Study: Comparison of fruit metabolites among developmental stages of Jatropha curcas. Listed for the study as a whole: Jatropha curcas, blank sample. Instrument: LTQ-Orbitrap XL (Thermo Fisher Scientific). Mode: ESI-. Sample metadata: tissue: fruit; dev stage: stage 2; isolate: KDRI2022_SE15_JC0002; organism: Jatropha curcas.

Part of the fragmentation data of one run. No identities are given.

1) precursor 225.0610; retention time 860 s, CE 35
178.9753,100

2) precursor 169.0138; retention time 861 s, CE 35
125.0210,100

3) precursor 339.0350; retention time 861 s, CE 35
168.9698,100

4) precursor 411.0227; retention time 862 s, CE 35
169.0428,11|240.9993,100|331.0872,9
367.0862,3

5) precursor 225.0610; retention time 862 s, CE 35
179.0501,100

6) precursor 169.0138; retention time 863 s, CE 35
125.0307,100

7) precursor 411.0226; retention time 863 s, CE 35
169.0305,11|240.9782,100|331.0669,10
367.0626,3|393.0637,2

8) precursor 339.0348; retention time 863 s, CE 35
168.9518,100

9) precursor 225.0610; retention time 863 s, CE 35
179.0374,100

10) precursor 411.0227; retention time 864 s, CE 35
169.0443,10|240.9684,100|331.1652,10
366.9788,3|393.0785,2

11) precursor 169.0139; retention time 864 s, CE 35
124.9870,100

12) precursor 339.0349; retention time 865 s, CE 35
169.0887,100

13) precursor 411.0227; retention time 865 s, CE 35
169.0575,12|170.0334,10|240.9970,99
242.0444,100|332.0641,16|368.1009,5
394.1244,4

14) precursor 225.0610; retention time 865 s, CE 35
178.9537,100

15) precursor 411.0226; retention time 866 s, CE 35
169.0182,11|240.9717,100|331.0986,8
366.9876,3|393.0924,2

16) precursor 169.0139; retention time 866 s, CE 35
124.9990,100

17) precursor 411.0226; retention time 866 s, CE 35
169.0702,11|170.1198,11|241.0840,100
242.0247,90|332.1394,17|368.1553,4
394.0036,5

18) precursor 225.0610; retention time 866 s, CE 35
179.0387,100

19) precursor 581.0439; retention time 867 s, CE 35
411.2223,91|432.9976,79|441.3446,91
449.1256,44|517.7051,53|534.9143,29
543.9433,38|562.8365,100|572.3161,47

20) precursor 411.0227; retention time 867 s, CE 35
169.0539,10|241.0559,100|331.0393,9
367.0834,4

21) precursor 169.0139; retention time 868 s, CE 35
124.9908,100

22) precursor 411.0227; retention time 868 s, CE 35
169.0839,12|170.0648,10|241.0004,96
242.0429,100|332.1870,14|367.9915,6
394.1112,4

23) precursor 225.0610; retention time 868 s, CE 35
178.9920,100|180.9824,2

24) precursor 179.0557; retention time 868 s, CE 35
87.1203,16|88.9657,46|99.0737,4
101.0653,10|106.8911,8|113.0029,11
116.9688,3|119.0059,24|125.1408,9
130.8861,14|135.0925,10|140.9335,6
143.0042,61|149.1274,4|159.0862,7
161.1611,100

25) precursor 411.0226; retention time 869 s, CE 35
169.0461,12|240.9960,100|331.0358,10
367.1336,3|393.0269,2

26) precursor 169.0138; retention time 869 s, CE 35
124.9861,100

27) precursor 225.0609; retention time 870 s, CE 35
178.9639,100|181.0956,4

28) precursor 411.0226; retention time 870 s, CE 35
169.0616,11|241.0093,100|331.0673,9
367.0894,3

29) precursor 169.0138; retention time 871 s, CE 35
125.0054,100

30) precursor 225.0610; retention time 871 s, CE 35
178.9756,100|181.1095,6

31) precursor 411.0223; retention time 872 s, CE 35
169.0237,11|240.9720,100|331.0945,9
367.0471,3

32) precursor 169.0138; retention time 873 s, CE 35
125.0275,100

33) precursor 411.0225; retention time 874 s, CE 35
169.0603,10|241.0164,100|331.0455,9
366.9859,3|393.0320,2

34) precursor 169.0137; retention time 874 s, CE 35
124.9975,100

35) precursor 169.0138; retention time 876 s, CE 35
125.0140,100

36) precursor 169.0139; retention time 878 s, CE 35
124.9988,100

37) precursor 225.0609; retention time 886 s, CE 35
178.9393,100

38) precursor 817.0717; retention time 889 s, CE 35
513.4022,4|516.2430,7|581.4537,11
593.4910,5|638.0842,5|687.4089,4
702.0321,8|718.0235,4|729.0684,5
745.0953,9|753.1265,5|760.7545,6
763.0826,4|772.3372,10|773.0591,8
775.6212,8|785.8035,9|797.6417,13
798.8151,100

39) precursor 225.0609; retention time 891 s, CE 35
178.9331,100

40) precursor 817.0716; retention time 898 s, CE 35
301.2271,7|304.0945,9|411.4899,14
480.1521,11|554.8113,9|625.1473,23
626.5463,11|635.3262,7|667.3034,9
677.3027,26|678.0102,7|715.5539,7
744.7720,24|767.1794,19|771.7776,7
772.4710,11|780.8492,11|785.4038,11
788.8940,9|799.1454,100|807.3941,7
